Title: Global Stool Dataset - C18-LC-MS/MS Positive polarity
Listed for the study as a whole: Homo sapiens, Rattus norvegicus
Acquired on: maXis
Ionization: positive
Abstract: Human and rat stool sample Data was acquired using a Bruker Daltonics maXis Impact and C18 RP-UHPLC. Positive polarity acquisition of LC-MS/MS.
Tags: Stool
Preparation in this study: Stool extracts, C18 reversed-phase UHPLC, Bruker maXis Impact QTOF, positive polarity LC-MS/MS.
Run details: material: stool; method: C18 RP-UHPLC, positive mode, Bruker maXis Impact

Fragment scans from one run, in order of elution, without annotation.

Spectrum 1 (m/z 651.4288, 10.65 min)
371.187	100
353.175	34
372.190	23
321.238	19
350.266	16
354.176	14
651.426	14
370.189	13
355.184	11
373.184	11

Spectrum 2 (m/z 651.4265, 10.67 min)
371.187	100
353.177	43
372.189	29
350.267	22
321.240	15
373.188	12
369.189	11
354.179	11
389.201	10
355.212	9

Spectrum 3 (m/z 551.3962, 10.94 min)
374.257	100
337.203	94
131.001	83
197.120	83
374.758	80
319.194	58
206.124	40
263.237	28
149.012	26
243.142	26

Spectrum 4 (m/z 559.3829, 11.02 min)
335.166	100
263.235	28
336.171	17
409.196	16
245.225	13
337.273	13
333.154	12
351.160	9
353.179	9
123.117	9

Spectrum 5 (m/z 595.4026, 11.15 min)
317.178	100
335.189	53
318.180	24
336.196	10

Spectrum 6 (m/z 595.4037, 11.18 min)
317.179	100
335.189	77
318.182	27
336.193	17
248.108	4
315.190	3

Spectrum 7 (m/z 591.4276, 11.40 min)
411.363	100
412.365	33
413.374	15
430.375	10
311.188	9
429.379	8
535.262	8
333.156	8
495.226	7
589.437	7

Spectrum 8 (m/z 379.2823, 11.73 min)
379.280	100
377.264	25
297.115	14
340.223	13
377.332	11
321.213	11
271.172	10
93.068	9
128.978	9
170.997	9

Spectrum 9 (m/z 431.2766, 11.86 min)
431.277	100
120.083	35
166.087	20
121.086	13
171.118	10
149.134	9
167.088	8
94.076	8
242.058	8
121.105	8

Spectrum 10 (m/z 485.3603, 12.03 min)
485.360	100
135.118	8
191.181	8
203.179	8
419.289	7
121.099	6
218.158	6
148.116	5
215.182	5
233.190	4

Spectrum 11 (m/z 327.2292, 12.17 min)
327.230	100
325.212	19
103.077	12
191.175	11
104.058	11
159.158	11
123.120	10
111.083	10
141.125	10
237.150	10

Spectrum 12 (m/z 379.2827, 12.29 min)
379.283	100
305.239	13
331.213	10
313.206	8
156.978	8
295.196	8
149.134	7
153.090	7
204.086	6
163.153	6

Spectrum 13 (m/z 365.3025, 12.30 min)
365.303	100
259.242	20
327.229	18
229.123	15
126.091	12
135.085	12
172.034	11
164.093	11
170.100	11
209.131	11

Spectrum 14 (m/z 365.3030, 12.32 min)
365.303	100
363.287	17
327.224	14
363.162	13
259.209	13
213.160	13
285.799	12
345.184	12
242.773	12
256.149	12

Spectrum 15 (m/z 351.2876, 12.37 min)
351.289	100
349.274	15
179.142	14
305.239	14
349.181	14
293.217	14
197.143	13
175.127	11
184.981	11
271.257	11

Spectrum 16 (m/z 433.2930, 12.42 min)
433.290	100
166.085	23
120.081	23
121.085	19
349.186	13
315.049	13
311.167	13
313.167	13
181.051	12
173.008	9

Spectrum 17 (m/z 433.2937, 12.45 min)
433.292	100
120.079	13
158.992	8
166.086	7
185.009	6
431.289	6
337.269	5
137.058	5
151.146	4
109.105	4

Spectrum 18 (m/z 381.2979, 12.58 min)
185.010	100
170.995	91
189.005	78
381.299	74
181.056	65
153.019	64
203.023	61
187.004	58
190.999	55
338.342	51

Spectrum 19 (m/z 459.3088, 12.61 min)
459.310	100
133.100	16
113.061	12
175.119	12
97.102	12
165.090	12
185.133	12
149.130	11
173.132	11
149.096	11

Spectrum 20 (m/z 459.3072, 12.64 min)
165.091	100
459.309	64
187.151	18
203.102	17
109.098	15
166.095	15
177.127	15
217.126	14
299.230	13
185.144	13

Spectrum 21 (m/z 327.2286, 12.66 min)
327.231	100
135.114	23
291.272	15
181.120	13
163.147	13
325.222	13
249.101	12
140.068	12
188.158	12
234.991	12

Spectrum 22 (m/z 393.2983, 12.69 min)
393.296	100
305.244	12
173.128	11
313.169	11
225.040	11
158.995	10
94.066	8
167.007	8
173.016	8
191.076	8

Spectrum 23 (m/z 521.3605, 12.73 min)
521.359	100
481.228	17
412.423	15
431.428	15
156.988	13
261.094	12
144.073	12
440.417	12
236.086	12
519.336	12

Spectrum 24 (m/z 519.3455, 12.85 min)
459.324	100
519.345	87
460.326	34
461.336	13
341.281	4
479.279	3

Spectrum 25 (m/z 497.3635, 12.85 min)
437.341	100
438.347	32
439.350	9
402.339	8
421.349	8
189.166	5
175.148	5
147.113	5
215.141	5
423.358	4

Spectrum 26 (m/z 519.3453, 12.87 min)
519.344	100
459.324	89
460.327	36
461.331	15
121.102	6
459.382	5
477.333	5
179.138	4
247.169	4
149.132	3

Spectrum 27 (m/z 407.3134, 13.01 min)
407.313	100
241.193	28
201.163	26
173.010	23
185.132	22
154.125	20
239.237	20
116.063	18
234.209	18
327.229	18

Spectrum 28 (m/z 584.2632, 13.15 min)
299.139	100
301.154	21
300.142	20
286.131	18
288.147	6
271.143	5
227.118	4
584.266	4
287.135	3
269.103	3

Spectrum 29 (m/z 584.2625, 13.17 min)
299.139	100
300.141	19
286.131	17
301.153	16
288.146	4
211.086	4
269.103	3
297.122	3

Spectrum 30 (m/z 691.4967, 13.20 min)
691.495	100
355.264	10
412.280	8
319.223	7
689.494	6
211.095	5
133.098	5
213.164	5
356.268	4
161.133	4

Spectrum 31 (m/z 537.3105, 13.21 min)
537.311	100
535.270	47
535.319	37
281.271	17
493.323	17
435.253	17
479.339	15
189.171	14
535.500	14
282.278	13

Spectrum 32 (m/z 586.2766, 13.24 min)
301.155	100
299.139	53
288.147	27
302.159	17
300.143	12
286.132	7
289.151	4
273.124	4
273.160	4
586.279	3

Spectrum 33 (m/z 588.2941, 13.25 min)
301.155	100
299.139	25
288.147	21
302.158	18
300.143	6
289.148	5
273.158	3
286.132	3

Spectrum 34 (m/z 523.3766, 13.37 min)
523.376	100
298.273	30
505.363	26
255.136	26
133.105	25
463.355	23
464.350	20
230.165	18
521.307	17
270.281	17

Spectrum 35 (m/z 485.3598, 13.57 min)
485.358	100
191.179	11
95.087	10
407.356	9
157.103	9
233.192	8
121.101	7
282.298	7
173.131	6
264.216	6

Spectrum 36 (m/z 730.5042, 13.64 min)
730.502	100
454.291	21
412.283	11
337.251	7
121.101	5
414.299	4
452.279	3
211.141	3
460.250	3
91.062	3

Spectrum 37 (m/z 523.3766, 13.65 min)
505.366	100
506.368	38
523.376	38
507.371	6
445.342	4

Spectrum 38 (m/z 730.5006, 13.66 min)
730.501	100
412.286	19
337.255	15
454.293	14
321.261	8
357.183	5
335.261	5
338.250	5
452.276	4
209.134	4

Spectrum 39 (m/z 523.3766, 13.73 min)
505.366	100
523.376	42
506.369	35
507.373	7
445.348	4

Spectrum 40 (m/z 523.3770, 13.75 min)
505.365	100
506.370	41
523.376	40
507.374	8
445.344	3

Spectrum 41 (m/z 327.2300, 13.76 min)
327.229	100
325.215	13
231.125	13
228.889	7
303.132	6
256.262	6
233.907	6
281.187	6
202.855	6
257.886	6

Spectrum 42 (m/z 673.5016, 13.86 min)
673.502	100
319.225	49
377.267	14
355.262	8
320.226	8
309.257	8
378.271	4
190.901	4
337.249	4
357.290	3

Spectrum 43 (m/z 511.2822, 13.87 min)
142.938	100
509.415	18
206.130	15
280.871	14
138.135	13
272.805	12
371.191	11
210.866	11
391.333	11
404.821	11

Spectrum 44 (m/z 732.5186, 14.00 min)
732.520	100
454.297	8
301.104	4
415.302	4
694.555	3
452.274	3
115.080	3
321.254	3
175.141	3
208.115	3

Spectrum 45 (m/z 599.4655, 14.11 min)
599.466	100
319.224	81
320.228	11
321.237	11
175.148	4
596.385	3
303.226	3
215.184	3
124.092	3
339.269	3

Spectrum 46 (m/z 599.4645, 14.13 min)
319.225	100
599.465	83
320.228	17
215.179	7
321.236	7
245.201	7
254.288	7
581.533	7
551.499	6
583.479	5

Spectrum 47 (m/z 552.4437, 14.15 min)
142.939	100
552.439	70
282.277	25
549.355	16
437.257	15
172.126	15
176.144	13
182.057	12
109.104	12
169.119	11

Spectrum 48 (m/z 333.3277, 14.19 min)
333.326	100
150.116	17
318.302	16
151.121	16
240.268	13
136.101	11
222.149	11
205.124	11
137.108	10
261.130	9

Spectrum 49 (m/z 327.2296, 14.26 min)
327.229	100
325.214	23
261.891	12
243.888	12
235.894	9
284.296	9
116.972	8
215.888	8
220.869	8
233.898	7

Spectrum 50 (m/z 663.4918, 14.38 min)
663.492	100
576.463	21
421.261	19
128.032	15
577.466	12
232.112	9
387.290	9
179.087	9
601.426	8
149.101	8

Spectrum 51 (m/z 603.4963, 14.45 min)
603.496	100
321.240	42
319.227	14
320.230	14
306.276	11
324.263	11
601.481	9
322.247	9
358.225	8
323.255	8

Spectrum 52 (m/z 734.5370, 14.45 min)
734.535	100
454.289	16
458.262	12
542.369	7
137.105	6
177.111	6
659.486	6
154.869	6
732.517	6
482.994	6

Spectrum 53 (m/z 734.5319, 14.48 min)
734.533	100
439.301	9
144.074	7
692.801	7
454.297	7
195.804	7
352.198	7
429.309	7
297.812	7
322.266	6

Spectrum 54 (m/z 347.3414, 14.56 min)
347.344	100
137.108	19
202.038	15
136.098	13
345.233	13
113.074	10
123.832	10
184.985	9
129.066	9
151.120	9

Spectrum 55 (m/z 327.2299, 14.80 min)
327.230	100
215.888	15
233.903	15
251.909	14
222.865	13
158.965	10
194.871	10
210.883	10
325.221	9
236.899	9

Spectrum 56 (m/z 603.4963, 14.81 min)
603.499	100
321.238	59
323.256	40
322.266	32
156.074	18
183.181	18
245.040	17
323.291	17
273.959	17
322.241	17

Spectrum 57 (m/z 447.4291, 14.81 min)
447.431	100
445.299	15
237.192	15
235.013	12
216.027	10
178.163	10
248.246	10
220.744	10
259.079	9
215.005	9

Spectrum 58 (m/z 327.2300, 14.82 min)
327.229	100
325.210	26
215.889	23
261.893	19
243.887	19
220.869	18
256.889	18
192.877	15
230.882	15
115.964	14

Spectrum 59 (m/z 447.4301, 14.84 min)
447.429	100
236.185	16
388.739	16
149.108	16
429.420	14
138.086	14
445.422	14
209.066	12
430.425	12
211.155	12

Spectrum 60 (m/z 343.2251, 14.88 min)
343.225	100
121.102	16
159.015	16
270.143	14
301.140	14
167.132	14
170.996	14
257.099	14
267.935	14
268.147	14

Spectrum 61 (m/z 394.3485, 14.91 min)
394.349	100
323.259	17
170.993	16
174.992	16
186.999	14
159.115	13
211.054	13
155.008	12
134.096	12
281.962	12

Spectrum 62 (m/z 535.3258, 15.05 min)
535.326	100
343.818	10
532.396	10
363.794	10
408.790	9
300.154	9
406.786	9
207.019	9
399.807	9
426.830	8

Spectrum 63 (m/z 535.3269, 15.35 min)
535.326	100
264.267	97
381.799	24
319.801	23
409.265	19
397.788	15
424.804	15
126.029	15
357.102	15
375.171	14

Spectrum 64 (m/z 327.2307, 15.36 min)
327.230	100
180.948	59
134.941	44
325.216	38
233.904	36
210.883	32
164.928	30
238.882	29
261.895	28
230.868	28

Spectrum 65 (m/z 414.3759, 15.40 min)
414.374	100
301.160	11
237.139	10
211.094	9
211.207	9
305.053	9
324.798	9
157.024	9
116.052	9
128.068	9

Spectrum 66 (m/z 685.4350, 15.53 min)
685.438	100
682.421	7
244.166	6
185.133	6
470.814	5
285.008	5
340.666	5
635.022	5
373.105	4
472.040	4

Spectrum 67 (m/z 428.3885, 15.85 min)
428.392	100
426.299	23
166.101	14
194.045	12
183.052	12
163.077	12
426.411	12
358.237	11
363.224	11
344.209	10

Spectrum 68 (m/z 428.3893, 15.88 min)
428.390	100
257.080	13
174.983	11
156.984	11
167.040	10
191.005	10
207.065	10
219.011	10
98.976	10
217.098	10

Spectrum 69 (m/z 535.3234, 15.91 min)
535.327	100
381.825	23
489.808	23
533.325	18
168.980	17
162.909	17
308.807	16
271.121	16
329.257	16
415.097	15

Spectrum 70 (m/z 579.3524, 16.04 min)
579.351	100
158.961	18
190.018	15
283.098	13
258.104	12
238.221	12
287.153	12
532.532	12
343.230	11
118.972	11

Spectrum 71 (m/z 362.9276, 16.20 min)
158.965	100
226.954	42
361.147	16
361.204	11
267.106	10
190.094	10
257.125	10
306.033	10
160.969	10
263.222	10

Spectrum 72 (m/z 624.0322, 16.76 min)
622.029	100
540.005	16
558.017	6
477.987	5
393.968	4
455.987	3
413.977	3
475.992	3

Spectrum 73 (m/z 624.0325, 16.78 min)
622.029	100
540.005	14
477.989	5
475.993	5
558.013	4
455.988	4
393.972	4
624.032	3
